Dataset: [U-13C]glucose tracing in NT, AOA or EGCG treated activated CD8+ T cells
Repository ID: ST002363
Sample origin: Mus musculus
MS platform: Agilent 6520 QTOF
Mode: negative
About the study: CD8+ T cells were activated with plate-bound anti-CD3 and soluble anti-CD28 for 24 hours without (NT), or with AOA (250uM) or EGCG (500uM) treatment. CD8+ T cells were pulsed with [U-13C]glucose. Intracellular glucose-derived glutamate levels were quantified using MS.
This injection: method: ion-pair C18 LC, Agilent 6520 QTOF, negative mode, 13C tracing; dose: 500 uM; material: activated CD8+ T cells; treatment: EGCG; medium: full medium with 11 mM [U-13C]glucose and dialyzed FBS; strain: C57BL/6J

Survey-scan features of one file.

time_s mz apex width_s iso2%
94 561.017 1.3e3 5 -
94 479.012 1.2e3 13 -
94 551.011 1.1e3 1 -
94 117.020 2.3e3 1 -
94 435.008 2.2e3 6 -
94 439.006 1.9e3 12 -
94 471.008 1.7e3 17 -
94 445.010 1.6e3 3 -
94 485.008 1.6e3 8 -
94 443.011 1.6e3 2 -
94 465.013 1.4e3 15 -
94 507.010 1.3e3 13 -
94 495.013 1.3e3 6 -
94 515.016 1.3e3 14 -
94 234.995 2.1e3 6 -
94 369.006 2.0e3 4 -
94 487.008 1.8e3 2 -
94 411.004 1.8e3 3 -
94 429.010 1.8e3 5 -
94 365.009 1.7e3 13 -
94 231.001 1.7e3 1 -
94 505.010 1.6e3 7 -
94 509.014 1.4e3 4 -
94 531.012 1.4e3 8 -
94 483.017 1.4e3 1 -
94 210.999 1.2e3 1 -
94 276.999 2.7e3 2 -
94 280.997 2.4e3 6 -
94 371.004 2.3e3 8 -
94 345.002 2.2e3 8 -
94 262.997 2.1e3 5 -
94 433.009 2.0e3 8 -
94 409.002 1.9e3 9 -
94 278.994 1.9e3 7 -
94 475.007 1.6e3 11 -
94 467.011 1.6e3 16 -
94 463.009 1.6e3 9 -
94 481.008 1.5e3 11 -
94 519.011 1.4e3 8 -
94 461.013 1.3e3 5 -
94 521.009 1.2e3 15 -
95 251.001 2.5e3 6 -
95 375.001 2.4e3 7 -
95 307.004 2.2e3 2 -
95 407.003 2.1e3 9 -
95 317.002 2.0e3 10 -
95 451.013 2.0e3 7 95
95 367.002 2.0e3 8 -
95 313.001 1.9e3 7 -
95 223.010 1.9e3 6 -
95 431.007 1.7e3 10 -
95 511.011 1.4e3 11 -
95 191.006 1.4e3 6 -
95 493.014 1.2e3 3 -
95 529.012 1.1e3 5 -
95 381.002 2.0e3 8 -
95 224.997 1.8e3 1 -
95 249.149 1.8e3 1 -
95 449.009 1.7e3 19 -
95 252.997 1.6e3 5 -
95 491.008 1.6e3 3 -
95 292.997 1.4e3 5 -
95 143.070 1.3e3 2 -
95 266.997 1.3e3 2 -
95 220.999 1.3e3 7 -
95 497.015 1.3e3 9 -
95 277.144 1.9e3 1 -
95 489.003 1.4e3 7 -
95 241.006 3.8e3 7 -
95 387.011 2.6e3 8 -
95 363.004 2.1e3 12 -
95 427.008 1.9e3 10 -
95 303.007 1.8e3 6 -
95 457.006 1.6e3 12 -
95 443.006 1.4e3 5 -
95 581.008 1.2e3 8 -
95 379.001 3.0e3 5 -
95 413.007 1.7e3 8 -
95 481.004 1.6e3 2 -
96 377.000 3.8e3 2 -
96 197.040 1.6e3 2 -
96 260.997 1.4e3 4 -
96 192.996 1.3e3 9 -
96 551.020 1.2e3 2 -
96 276.995 3.3e3 1 -
96 294.998 2.0e3 9 -
96 303.002 1.7e3 3 -
96 187.009 1.4e3 2 -
96 533.013 1.4e3 8 -
96 331.001 1.9e3 3 -
96 411.004 1.6e3 4 -
96 221.080 1.2e3 2 -
97 421.153 3.0e3 2 -
97 271.136 2.8e3 2 -
97 276.999 3.3e3 3 -
97 431.182 2.7e3 1 -
97 212.998 2.4e3 3 -
97 193.085 2.1e3 1 -
97 271.225 1.8e3 1 -
97 225.003 1.6e3 2 -
97 241.010 4.5e3 3 -
97 293.175 3.0e3 1 -
97 185.080 2.2e3 1 -
97 191.009 2.2e3 3 -
97 413.004 1.7e3 5 -
97 529.016 1.2e3 2 -
97 130.992 2.6e3 2 -
97 159.007 2.3e3 2 -
97 256.995 2.0e3 3 -
97 239.001 1.6e3 3 -
97 142.992 1.5e3 2 -
97 187.000 1.2e3 2 -
98 254.028 1.8e3 1 -
98 101.001 1.4e3 2 -
98 160.840 1.2e3 2 -
98 174.999 2.0e3 3 -
98 345.006 1.6e3 3 -
98 234.996 1.4e3 3 -
98 233.001 1.2e3 2 -
99 119.035 2.2e3 10 -
99 505.010 1.5e3 5 -
99 485.007 1.4e3 4 -
99 429.014 1.2e3 2 -
99 630.968 2.3e3 2 -
99 198.993 1.8e3 1 -
99 744.954 1.6e3 2 -
99 680.964 1.3e3 2 -
100 694.958 2.1e3 2 -
100 580.971 3.8e3 1 -
100 441.003 2.3e3 12 -
100 220.999 1.6e3 2 -
100 251.006 1.6e3 1 -
100 376.996 3.0e3 2 -
100 408.999 2.7e3 5 -
100 351.003 2.7e3 16 -
100 385.005 2.3e3 12 -
100 435.007 2.1e3 14 -
100 458.999 1.4e3 2 -
101 355.009 4.1e3 18 -
101 262.996 3.5e3 1 -
101 405.009 3.2e3 13 -
101 423.004 3.2e3 12 -
101 387.010 2.9e3 4 -
101 351.008 2.7e3 2 -
101 401.010 2.6e3 15 -
101 344.995 2.5e3 2 -
101 335.001 2.3e3 12 -
101 383.010 2.1e3 14 -
101 473.006 2.1e3 9 -
101 451.007 2.0e3 2 -
101 349.004 1.9e3 8 -
101 403.006 1.9e3 12 -
101 417.012 1.9e3 2 -
101 367.007 1.9e3 5 -
101 433.009 1.8e3 5 -
101 347.000 1.7e3 2 -
101 247.002 1.6e3 3 -
101 274.995 3.7e3 3 -
101 321.006 3.1e3 10 -
101 269.000 3.0e3 3 -
101 357.000 2.9e3 13 -
101 371.005 2.6e3 8 -
101 353.006 2.6e3 18 -
101 292.995 2.5e3 2 -
101 280.995 2.4e3 10 -
101 333.009 2.1e3 5 -
101 415.010 2.0e3 13 -
101 421.008 2.0e3 9 -
101 397.009 1.7e3 12 -
101 395.003 1.7e3 6 -
101 329.002 1.6e3 6 -
101 210.998 1.5e3 6 -
101 125.023 1.4e3 1 -
101 103.022 1.3e3 1 -
101 151.024 1.3e3 1 -
101 411.010 1.2e3 2 -
101 517.016 1.1e3 1 -
101 230.991 3.8e3 1 -
101 256.998 3.6e3 4 -
101 369.004 3.0e3 6 -
101 192.993 2.9e3 2 -
101 207.000 2.4e3 9 -
101 271.008 2.3e3 8 -
101 317.006 2.0e3 6 -
101 205.002 1.8e3 3 -
101 200.999 1.6e3 5 -
101 363.010 1.6e3 1 -
101 167.070 1.5e3 1 -
101 495.014 1.3e3 4 -
101 509.018 1.1e3 2 -
101 278.998 1.5e3 2 -
101 547.015 1.2e3 9 -
102 273.014 4.6e3 3 -
102 90.019 3.9e3 4 -
102 197.037 3.0e3 1 -
102 255.012 2.3e3 3 -
102 185.081 2.1e3 2 -
102 285.001 2.0e3 7 -
102 270.035 1.9e3 2 -
102 214.991 4.1e3 1 -
102 315.008 2.5e3 4 -
102 189.000 2.4e3 2 -
102 287.004 2.1e3 4 -
102 168.997 1.7e3 4 -
102 221.004 1.5e3 5 -
102 223.012 2.6e3 5 -
102 216.992 2.2e3 2 -
102 212.998 2.2e3 4 -
102 191.010 3.8e3 2 -
103 157.049 3.8e3 3 -
103 133.006 2.7e3 2 -
103 175.001 1.6e3 4 -
103 203.015 1.4e3 2 -
103 311.004 1.3e3 3 -
103 154.995 1.3e3 3 -
103 159.010 4.3e3 3 -
103 425.010 1.5e3 2 -
103 299.012 2.1e3 3 -
103 158.015 1.2e3 4 -
104 192.996 1.7e3 3 -
104 489.008 1.3e3 5 -
104 179.033 2.4e3 4 -
104 126.936 1.3e3 2 -
104 218.989 3.2e3 2 -
104 234.998 1.3e3 3 -
105 405.009 2.2e3 4 -
105 399.012 1.5e3 4 -
105 164.835 1.1e3 5 -
105 260.995 1.4e3 3 -
105 483.015 1.3e3 9 -
105 481.012 1.2e3 3 -
105 162.838 2.7e3 5 -
105 160.841 2.7e3 5 -
105 630.971 1.3e3 3 -
105 255.008 1.3e3 4 -
105 195.810 4.0e3 6 -
105 199.804 2.4e3 6 -
105 411.006 1.5e3 3 -
106 153.067 1.8e3 2 -
106 100.936 1.2e3 2 -
106 315.010 2.5e3 2 -
106 379.002 1.9e3 4 -
106 153.065 1.8e3 2 -
106 530.991 1.4e3 2 -
106 387.009 1.7e3 4 -
106 457.008 1.5e3 5 -
106 365.010 1.4e3 4 -
106 395.001 1.7e3 6 -
107 373.010 2.5e3 2 -
107 236.994 1.9e3 4 -
107 145.086 3.8e3 1 -
107 159.006 2.2e3 3 -
107 121.028 1.9e3 1 -
107 321.007 2.0e3 5 -
107 441.001 2.0e3 3 -
107 186.988 1.5e3 1 -
108 117.055 3.9e3 1 -
108 106.005 1.9e3 2 -
108 100.933 1.9e3 7 -
108 74.007 2.5e3 1 -
108 403.004 4.6e3 2 -
108 289.006 4.6e3 2 -
108 443.009 4.5e3 1 -
108 409.006 4.4e3 2 -
108 250.996 4.4e3 1 -
108 425.007 4.4e3 2 -
108 501.010 4.4e3 2 -
108 343.001 4.3e3 2 -
108 389.004 4.1e3 2 -
108 375.001 4.0e3 2 -
108 421.008 4.0e3 1 -
108 569.016 3.7e3 1 -
108 505.012 3.5e3 2 -
108 553.014 3.3e3 2 -
108 175.002 1.9e3 3 -
109 447.010 4.6e3 1 -
109 607.017 4.6e3 2 -
109 555.021 4.6e3 1 -
109 439.006 4.6e3 2 -
109 507.014 4.6e3 2 -
109 451.007 4.6e3 2 -
109 423.007 4.5e3 2 -
109 139.001 4.5e3 1 -
109 437.008 4.4e3 2 -
109 407.001 4.4e3 2 -
109 517.007 4.4e3 1 -
109 589.019 4.4e3 1 -
109 469.009 4.4e3 2 -
109 529.010 4.4e3 1 -
109 575.015 4.3e3 1 -
109 455.009 4.3e3 3 -
109 605.021 4.3e3 1 -
109 457.009 4.3e3 2 -
109 371.001 4.3e3 2 -
109 489.014 4.3e3 1 -
109 593.014 4.2e3 1 -
109 557.017 4.2e3 1 -
109 561.013 4.2e3 1 -
109 487.009 4.1e3 2 -
109 497.009 4.1e3 1 -
109 393.004 4.1e3 2 -
109 485.005 4.1e3 1 -
109 583.017 4.1e3 1 -
109 587.020 4.0e3 1 -
109 453.007 4.0e3 2 -
109 521.013 4.0e3 1 -
109 537.016 4.0e3 2 -
109 519.012 4.0e3 1 -
109 533.014 3.9e3 1 -
109 571.017 3.9e3 2 -
109 551.015 3.9e3 1 -
109 599.012 3.8e3 1 -
109 567.009 3.8e3 1 -
109 503.010 3.8e3 2 -
109 601.018 3.7e3 2 -
109 625.016 3.6e3 1 -
109 673.021 3.6e3 1 -
109 471.007 3.6e3 2 -
109 643.017 3.6e3 1 -
109 611.014 3.6e3 1 -
109 623.022 3.6e3 1 -
109 637.027 3.5e3 2 -
109 603.019 3.5e3 1 -
109 585.018 3.4e3 1 -
109 535.014 3.3e3 1 -
109 621.019 3.2e3 1 -
109 619.020 3.2e3 2 -
109 635.017 3.2e3 1 -
109 615.016 3.1e3 1 -
109 639.019 3.0e3 1 -
109 633.023 3.0e3 2 -
109 196.996 3.0e3 1 -
109 657.019 3.0e3 1 -
109 671.017 2.9e3 1 -
109 198.998 2.9e3 2 -
109 669.024 2.9e3 1 -
109 617.019 2.9e3 2 -
109 675.016 2.9e3 2 -
109 653.021 2.9e3 1 -
109 649.017 2.9e3 1 -
109 661.015 2.8e3 1 -
109 651.022 2.8e3 1 -
109 667.020 2.7e3 1 -
109 647.014 2.7e3 2 -
109 159.065 2.6e3 1 -
109 176.037 2.6e3 1 -
109 665.016 2.5e3 1 -
109 699.022 2.5e3 1 -
109 191.001 2.3e3 1 -
109 729.022 2.0e3 2 -
109 743.021 2.0e3 2 -
109 803.017 1.3e3 1 -
109 641.023 4.5e3 1 -
109 185.007 4.4e3 1 -
109 493.363 4.3e3 1 -
109 459.292 4.3e3 1 -
109 659.022 4.3e3 1 -
109 677.021 3.8e3 2 -
109 695.014 3.6e3 1 -
109 691.022 3.5e3 1 -
109 655.024 3.4e3 1 -
109 727.020 3.4e3 1 -
109 539.014 3.4e3 2 -
109 171.064 3.3e3 1 -
109 637.019 3.1e3 2 -
109 705.022 3.1e3 1 -
109 723.021 3.1e3 1 -
109 741.019 3.0e3 1 -
109 703.022 2.9e3 1 -
109 709.023 2.9e3 1 -
109 687.025 2.8e3 1 -
109 701.021 2.8e3 1 -
109 713.015 2.8e3 1 -
109 142.993 2.7e3 2 -
109 689.021 2.7e3 1 -
109 73.028 2.6e3 1 -
109 707.017 2.6e3 1 -
109 737.029 2.5e3 2 -
109 685.022 2.5e3 2 -
109 719.025 2.5e3 1 -
109 745.014 2.4e3 1 -
109 711.016 2.3e3 2 -
109 116.007 2.3e3 1 -
109 679.017 2.3e3 2 -
109 693.019 2.2e3 2 -
109 721.017 2.2e3 1 -
109 733.023 2.2e3 1 -
109 697.020 2.2e3 1 -
109 717.022 2.2e3 1 -
109 759.022 2.1e3 1 -
109 379.218 2.1e3 1 -
109 777.017 2.1e3 1 -
109 92.034 2.1e3 1 -
109 731.019 2.0e3 1 -
109 755.025 2.0e3 1 -
109 771.018 2.0e3 1 -
109 773.016 2.0e3 1 -
109 787.025 2.0e3 1 -
109 739.021 1.9e3 2 -
109 725.018 1.9e3 1 -
